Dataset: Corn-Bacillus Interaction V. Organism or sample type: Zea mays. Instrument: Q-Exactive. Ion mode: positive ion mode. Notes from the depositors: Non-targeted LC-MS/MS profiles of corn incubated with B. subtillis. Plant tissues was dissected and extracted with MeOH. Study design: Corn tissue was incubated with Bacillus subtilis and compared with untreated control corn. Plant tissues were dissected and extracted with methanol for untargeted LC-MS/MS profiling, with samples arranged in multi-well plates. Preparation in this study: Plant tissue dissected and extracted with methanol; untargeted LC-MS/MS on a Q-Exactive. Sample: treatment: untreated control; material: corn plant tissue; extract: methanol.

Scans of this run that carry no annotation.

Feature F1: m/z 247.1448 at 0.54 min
84.960|0.018
85.029|0.009
86.097|0.011
98.985|0.007
124.087|0.068
129.005|0.010
143.021|0.010
147.014|0.016
166.050|0.019
189.025|0.021
189.104|0.007
190.110|0.133
191.113|0.015
192.914|0.008
202.101|0.019
204.116|0.008
229.032|0.020
247.144|1.000

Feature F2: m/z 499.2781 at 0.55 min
84.082|0.074
176.094|0.072
178.089|0.049
214.147|0.077
232.134|0.058
232.155|1.000
233.163|0.081
250.119|0.385
250.165|0.510
251.126|0.054
251.173|0.062
261.058|0.118

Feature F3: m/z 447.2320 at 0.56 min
105.071|0.041
120.082|0.054
123.045|0.048
138.057|0.130
140.069|0.046
150.056|0.050
166.050|0.293
166.088|0.053
176.094|0.068
197.094|0.055
198.078|0.049
227.056|0.072
232.154|1.000
233.160|0.050
250.165|0.502
251.172|0.053
266.071|0.046
287.079|0.060
428.198|0.042

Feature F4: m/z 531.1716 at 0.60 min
94.026|0.046
112.037|0.180
188.032|0.082
204.063|0.573
205.067|0.052
229.059|0.067
259.069|0.465
260.072|0.058
277.051|0.045
277.079|1.000
278.083|0.139

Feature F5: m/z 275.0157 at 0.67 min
84.961|0.125
100.113|0.084
112.038|0.077
158.999|0.095
161.021|0.554
166.053|0.110
186.994|0.125
204.063|0.195
210.954|0.073
230.986|0.105
232.932|0.099
234.016|0.050
234.038|1.000
235.041|0.156
242.055|0.096
247.072|0.042
254.002|0.087
257.030|0.081
259.069|0.214

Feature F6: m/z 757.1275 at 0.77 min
84.960|0.163
185.045|0.083
198.010|0.096
212.026|0.090
226.006|0.438
238.006|0.202
240.019|0.421
244.017|0.241
247.989|0.145
256.013|0.552
258.033|0.214
262.006|0.193
263.985|0.087
265.997|0.623
268.017|0.278
280.013|1.000
284.012|0.092
298.028|0.496
299.033|0.095
299.066|0.284
322.029|0.198
338.020|0.118
359.032|0.241
399.019|0.181
401.037|0.264
457.019|0.485
475.032|0.159
577.069|0.188

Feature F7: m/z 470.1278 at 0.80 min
138.057|0.112
166.050|0.107
196.064|0.064
229.036|0.062
261.058|0.236
277.090|0.203
305.084|1.000
306.088|0.096
470.128|0.464

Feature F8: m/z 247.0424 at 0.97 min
84.961|0.074
86.097|0.109
110.061|0.025
121.066|0.068
124.087|0.593
125.092|0.027
127.088|0.083
134.083|0.065
143.003|0.027
163.041|0.212
178.053|0.120
185.015|0.030
192.914|0.100
202.101|0.091
204.115|0.030
206.045|0.032
210.924|0.036
220.909|0.031
224.932|0.079
229.033|0.192
230.038|0.029
238.919|0.028
247.043|1.000

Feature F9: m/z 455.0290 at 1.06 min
96.045|0.045
110.061|0.054
111.045|0.048
135.045|0.050
138.055|0.309
145.030|0.081
157.052|0.075
163.039|1.000
164.043|0.102
166.050|0.172
171.065|0.194
196.064|0.067
234.969|0.091
237.007|0.105
252.983|0.068
275.976|0.069
294.094|0.629
303.001|0.057
330.996|0.063
409.026|0.040
429.078|0.066
439.063|0.060

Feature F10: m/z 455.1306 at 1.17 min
110.061|0.049
125.025|0.046
138.055|0.492
139.041|0.094
140.072|0.048
157.052|0.134
163.042|0.124
166.050|0.463
196.063|0.128
208.064|0.055
237.008|0.260
258.080|0.090
276.090|0.042
294.094|1.000
295.104|0.090

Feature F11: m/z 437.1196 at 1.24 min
110.061|0.161
138.055|0.400
139.041|0.146
140.069|0.048
149.026|0.122
163.041|0.045
166.050|1.000
167.055|0.067
189.068|0.058
230.085|0.046
258.079|0.061
276.089|0.043
314.070|0.042

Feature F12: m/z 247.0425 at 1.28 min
84.961|0.155
105.071|0.042
124.087|1.000
125.091|0.053
139.064|0.092
152.072|0.055
192.104|0.043
192.914|0.097
210.924|0.090
221.132|0.104
224.931|0.054
228.916|0.044
229.036|0.203
247.043|0.775

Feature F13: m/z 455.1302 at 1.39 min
98.048|0.042
110.061|0.215
111.046|0.049
138.055|1.000
139.040|0.060
139.060|0.073
140.072|0.044
152.036|0.052
166.050|0.760
178.053|0.077
196.064|0.201
208.063|0.063
216.070|0.051
244.063|0.045
261.147|0.052
276.088|0.066
304.085|0.097
359.096|0.047

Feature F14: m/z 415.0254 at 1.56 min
103.014|0.072
119.008|0.196
132.987|0.625
135.046|0.070
144.989|0.057
145.030|0.099
163.039|1.000
164.045|0.102
225.017|0.086
234.983|0.176
283.024|0.085

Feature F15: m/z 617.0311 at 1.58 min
131.003|0.076
132.982|0.062
135.046|0.052
145.030|0.066
149.014|0.049
150.993|0.150
158.997|0.103
163.039|1.000
164.044|0.086
166.052|0.054
169.004|0.047
177.007|0.138
202.990|0.062
208.997|0.083
219.000|0.063
220.997|0.088
229.006|0.046
237.007|0.318
255.017|0.182
264.986|0.215
273.033|0.075
282.997|0.114
409.015|0.045
436.988|0.103
454.999|0.398
456.009|0.064

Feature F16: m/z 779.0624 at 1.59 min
131.002|0.079
135.044|0.053
145.029|0.075
150.991|0.117
158.997|0.118
163.039|0.813
164.042|0.080
177.007|0.132
202.986|0.059
218.997|0.168
220.997|0.084
237.007|1.000
238.011|0.098
255.018|0.347
264.986|0.169
273.028|0.140
275.023|0.065
282.997|0.081
293.033|0.082
295.013|0.087
303.017|0.061
307.013|0.058
321.029|0.056
409.008|0.134
427.027|0.050
436.988|0.143
454.999|0.488
456.005|0.078

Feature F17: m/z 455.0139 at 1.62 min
138.055|0.192
145.030|0.065
158.999|0.051
163.039|0.544
164.044|0.043
166.050|0.164
177.009|0.048
219.000|0.125
236.985|0.042
237.007|0.898
238.014|0.103
254.993|0.048
255.018|1.000
256.021|0.094
273.028|0.688
274.036|0.071
276.089|0.041
321.028|0.106
339.040|0.102

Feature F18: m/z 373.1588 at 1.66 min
85.029|0.041
86.097|0.078
119.051|0.070
147.044|1.000
148.041|0.317
148.051|0.272
163.039|0.333
164.043|0.183
165.046|0.062
165.057|0.074
166.050|0.353
177.055|0.167
194.045|0.406
195.139|0.093
199.183|0.041
201.040|0.103

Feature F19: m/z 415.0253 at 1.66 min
81.034|0.043
85.029|0.280
88.113|0.053
97.029|0.046
105.019|0.045
109.029|0.115
119.010|0.207
127.041|0.212
132.987|0.498
135.045|0.062
136.063|0.056
140.072|0.068
145.030|0.112
145.051|0.073
148.041|0.047
150.057|0.054
159.031|0.044
162.043|0.044
163.039|1.000
164.045|0.120
168.032|0.173
178.052|0.041
223.021|0.057
234.987|0.188
252.125|0.246
283.024|0.041
328.072|0.049
370.045|0.045

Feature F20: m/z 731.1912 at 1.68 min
163.039|0.394
164.034|1.000
165.038|0.080
182.045|0.572
183.048|0.058
245.991|0.042
261.982|0.051
268.020|0.076
366.080|0.044
388.022|0.109
425.010|0.159
426.012|0.057

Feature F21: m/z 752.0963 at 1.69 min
147.046|0.048
163.039|0.056
217.072|0.042
240.018|0.152
245.063|0.391
280.012|0.051
298.028|0.068
322.023|0.096
340.041|0.043
366.080|0.060
410.056|0.042
410.106|1.000
411.108|0.078
572.066|0.042

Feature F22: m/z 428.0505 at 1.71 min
84.960|0.089
177.055|0.072
210.008|0.051
222.008|0.218
224.023|0.195
236.023|0.044
240.018|1.000
241.022|0.107
242.035|0.098
258.029|0.264
264.018|0.138
280.013|0.330
282.028|0.109
298.023|0.415
299.025|0.047
322.023|0.331
323.027|0.078
340.034|0.230

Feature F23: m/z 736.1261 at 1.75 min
145.030|0.071
147.044|0.553
163.039|1.000
164.044|0.062
177.057|0.125
210.010|0.132
221.013|0.272
222.009|0.065
224.027|0.124
240.018|0.590
258.033|0.189
264.022|0.153
280.018|0.229
282.032|0.059
298.023|0.261
322.024|0.380
340.043|0.157
366.080|0.325
367.088|0.073
381.121|0.056
382.030|0.156
391.995|0.076
400.042|0.187
411.065|0.068
556.078|0.686
557.080|0.228
572.065|0.173
575.174|0.520

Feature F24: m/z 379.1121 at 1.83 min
138.057|0.023
143.032|0.083
147.046|0.029
178.050|0.046
200.032|0.108
259.069|0.357
260.074|0.047
316.172|0.028
318.186|0.035
362.174|0.044
379.111|1.000

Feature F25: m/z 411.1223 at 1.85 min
97.030|0.049
98.083|0.042
124.088|0.049
147.045|0.068
148.040|0.062
163.040|0.059
173.081|0.054
184.977|0.054
203.053|1.000
231.103|0.274
239.026|0.076
249.110|0.492
250.116|0.060
261.888|0.050
269.231|0.047
274.131|0.056
295.169|0.244

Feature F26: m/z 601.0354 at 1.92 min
100.991|0.056
112.991|0.084
119.049|0.097
131.002|0.143
132.981|0.071
147.044|1.000
148.048|0.098
149.012|0.103
150.992|0.189
158.997|0.156
160.037|0.052
169.026|0.103
177.007|0.158
178.050|0.049
202.986|0.059
207.018|0.051
220.997|0.083
221.013|0.051
231.011|0.206
239.023|0.182
248.053|0.682
257.034|0.078
264.987|0.232
282.997|0.103
377.048|0.103
436.987|0.084
454.998|0.283
456.002|0.051

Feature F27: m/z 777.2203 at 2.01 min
110.060|0.046
123.044|0.052
137.047|0.053
138.055|0.043
153.054|0.054
166.050|0.877
167.053|0.083
181.037|0.127
194.045|1.000
195.048|0.105
196.060|0.600
197.064|0.066
212.055|0.365
224.055|0.927
225.059|0.131
242.066|0.207

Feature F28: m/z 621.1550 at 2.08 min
185.042|1.000
186.045|0.082
203.053|0.169
231.048|0.612
232.051|0.052
379.088|0.041
396.090|0.713
397.094|0.150

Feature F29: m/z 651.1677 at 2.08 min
177.055|0.068
185.042|0.790
186.046|0.059
191.055|0.185
203.053|0.182
209.985|0.046
231.048|0.436
232.051|0.042
246.037|0.042
291.991|0.050
409.099|0.041
426.101|1.000
427.104|0.202

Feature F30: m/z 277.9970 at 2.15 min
84.960|1.000
86.097|0.062
102.970|0.232
120.981|0.104
277.997|0.063

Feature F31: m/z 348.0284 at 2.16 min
90.948|0.089
95.049|0.072
113.964|0.060
128.963|0.095
136.039|0.055
151.979|0.148
155.974|0.054
164.034|0.109
169.990|0.052
181.990|0.337
209.985|1.000
210.988|0.114
212.001|0.148
212.985|0.138
221.985|0.202
225.980|0.094
230.995|0.074
237.980|0.218
239.996|0.366
243.974|0.088
255.990|0.369
256.993|0.056
265.974|0.376
266.977|0.057
283.985|0.101
285.985|0.099
307.001|0.203
325.012|0.115

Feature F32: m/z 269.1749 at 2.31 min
79.054|0.375
81.070|1.000
83.049|0.099
83.086|0.248
85.065|0.103
91.054|0.306
93.070|0.988
94.074|0.087
95.086|0.269
97.065|0.244
99.080|0.109
105.070|0.150
107.086|0.441
111.081|0.134
117.070|0.240
121.101|0.231
131.086|0.238
133.101|0.314
135.117|0.276
149.133|0.699
150.136|0.114
159.117|0.864
160.121|0.139
161.133|0.114
177.127|0.548
178.131|0.099
195.138|0.201
253.137|0.101

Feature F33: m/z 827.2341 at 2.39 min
83.011|0.050
95.010|0.106
96.018|0.120
97.026|0.127
113.021|0.164
125.021|0.121
127.037|0.133
128.045|0.065
141.052|0.118
156.039|0.046
157.047|0.171
158.055|0.043
169.047|0.216
185.042|0.373
186.049|0.069
201.040|0.042
218.042|0.059
230.043|0.114
231.048|0.289
246.037|0.274
260.053|0.074
277.060|0.044
379.088|0.406
380.092|0.099
409.098|1.000
410.103|0.285
440.117|0.288
441.120|0.072

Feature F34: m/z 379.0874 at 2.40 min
83.011|0.187
95.010|0.522
96.018|0.431
97.026|0.575
107.011|0.082
110.035|0.081
110.072|0.073
111.043|0.071
112.014|0.064
113.021|0.606
114.030|0.078
125.021|0.402
127.037|0.472
128.045|0.093
138.057|0.064
139.037|0.135
141.052|0.601
151.038|0.079
152.059|0.077
155.034|0.081
157.047|0.473
169.047|1.000
185.045|0.112
201.040|0.072
216.030|0.075
218.045|0.069
334.092|0.274
379.088|0.211

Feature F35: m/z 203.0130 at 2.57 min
118.023|0.052
127.029|0.174
141.026|0.520
150.031|1.000
159.037|0.063
198.007|0.080

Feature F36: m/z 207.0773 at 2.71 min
84.960|0.414
102.970|0.093
125.986|0.077
143.997|0.196
166.050|1.000
167.054|0.111

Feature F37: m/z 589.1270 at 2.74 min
140.068|1.000
141.072|0.070
213.037|0.201
231.048|0.058
259.043|0.070
378.080|0.128
396.090|0.069
424.085|0.062

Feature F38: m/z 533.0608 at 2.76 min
179.052|0.041
343.013|0.156
360.981|0.046
361.023|1.000
362.027|0.207
372.282|0.072
379.034|0.159
429.057|0.040
429.173|0.068
431.189|0.137
457.207|0.065
473.207|0.040
487.054|0.375
488.060|0.099
501.195|0.144
502.206|0.045
505.077|0.056
515.210|0.182
516.224|0.053

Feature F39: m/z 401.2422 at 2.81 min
121.030|0.052
133.087|0.074
138.056|0.072
145.030|0.049
147.045|0.048
166.052|0.085
167.072|0.054
177.057|0.361
180.103|0.049
194.048|0.236
196.136|0.055
201.057|0.207
214.148|0.050
232.931|0.078
237.089|0.109
283.059|0.404
297.078|0.061
313.070|0.432
321.082|0.071
332.187|0.127
337.070|0.451
349.077|0.175
367.081|0.875
370.220|0.051
383.238|0.187
384.239|0.058
385.091|0.268
401.243|1.000

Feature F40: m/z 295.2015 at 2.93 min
81.071|0.020
84.960|0.052
123.118|0.024
143.096|0.015
158.928|0.042
176.941|0.035
186.925|0.022
192.141|0.014
202.108|0.029
204.933|0.078
208.137|0.018
214.918|0.030
222.945|0.033
232.907|0.018
232.928|0.324
235.185|0.022
250.939|0.214
263.175|0.225
264.179|0.046
267.211|0.015
295.201|1.000

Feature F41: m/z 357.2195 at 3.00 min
86.097|0.071
90.978|0.053
105.071|0.052
136.078|0.078
137.061|0.052
145.030|0.062
163.039|1.000
164.045|0.082
166.053|0.057
176.073|0.054
179.071|0.123
196.097|0.130
216.163|0.068
218.121|0.133
225.128|0.138
236.129|0.117
237.135|0.054
242.094|0.129
250.145|0.094
253.123|0.109
259.125|0.085
268.154|0.088
271.134|0.158
286.148|0.059
288.159|0.530
289.167|0.138
326.192|0.056
357.217|0.254

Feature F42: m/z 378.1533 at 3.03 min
136.064|0.184
258.110|0.337
290.106|0.044
290.136|1.000
291.140|0.200
346.127|0.102
378.152|0.254

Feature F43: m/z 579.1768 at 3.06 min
85.029|0.170
89.060|0.047
136.063|0.048
166.052|0.207
271.062|0.058
283.059|0.355
284.067|0.076
309.077|0.045
313.074|0.071
323.096|0.081
331.081|1.000
332.091|0.214
337.073|0.050
351.091|0.142
353.070|0.046
379.081|0.381
380.092|0.155
397.091|0.479
398.099|0.055
415.101|0.237
416.112|0.140
449.131|0.058

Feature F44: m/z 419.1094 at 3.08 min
110.060|0.100
111.045|0.069
123.045|0.045
138.055|0.234
139.039|0.351
156.079|0.041
166.050|1.000
167.053|0.112
194.045|0.075
205.137|0.084
219.153|0.044
231.149|0.192
258.115|0.043
290.136|0.174
378.154|0.097
388.223|0.171

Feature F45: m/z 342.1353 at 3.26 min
119.049|0.077
147.044|1.000
148.048|0.116
154.125|0.046
246.153|0.056
268.190|0.171
324.186|0.044

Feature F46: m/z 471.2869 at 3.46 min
225.092|0.083
237.091|0.070
239.107|0.055
242.094|0.061
307.169|0.058
339.197|0.081
367.191|0.113
402.228|1.000
403.231|0.306
471.291|0.075

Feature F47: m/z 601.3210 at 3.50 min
80.948|0.039
81.071|0.036
84.082|0.049
85.029|0.044
89.061|0.032
114.944|0.038
133.104|0.038
166.051|0.122
178.053|0.043
234.152|0.033
252.164|0.056
293.303|0.040
306.171|0.036
377.749|0.042
391.880|0.039
405.710|0.037
601.320|1.000

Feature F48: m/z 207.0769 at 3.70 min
84.960|1.000
102.970|0.208
120.981|0.077
125.986|0.198
143.997|0.463
149.060|0.046
162.008|0.048
166.050|0.762
167.053|0.080
189.091|0.047
207.077|0.086

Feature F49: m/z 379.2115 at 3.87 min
81.070|0.046
107.087|0.045
140.107|0.054
169.028|0.040
254.150|0.051
254.175|1.000
255.179|0.073
269.174|0.074
379.210|0.520

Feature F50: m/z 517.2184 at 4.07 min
137.060|0.080
305.103|0.052
349.199|0.126
405.225|1.000
406.228|0.304
407.238|0.042
517.216|0.245

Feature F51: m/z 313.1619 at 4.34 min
150.055|0.143
195.138|0.076
209.115|1.000
210.118|0.131
248.900|0.054
297.087|0.171
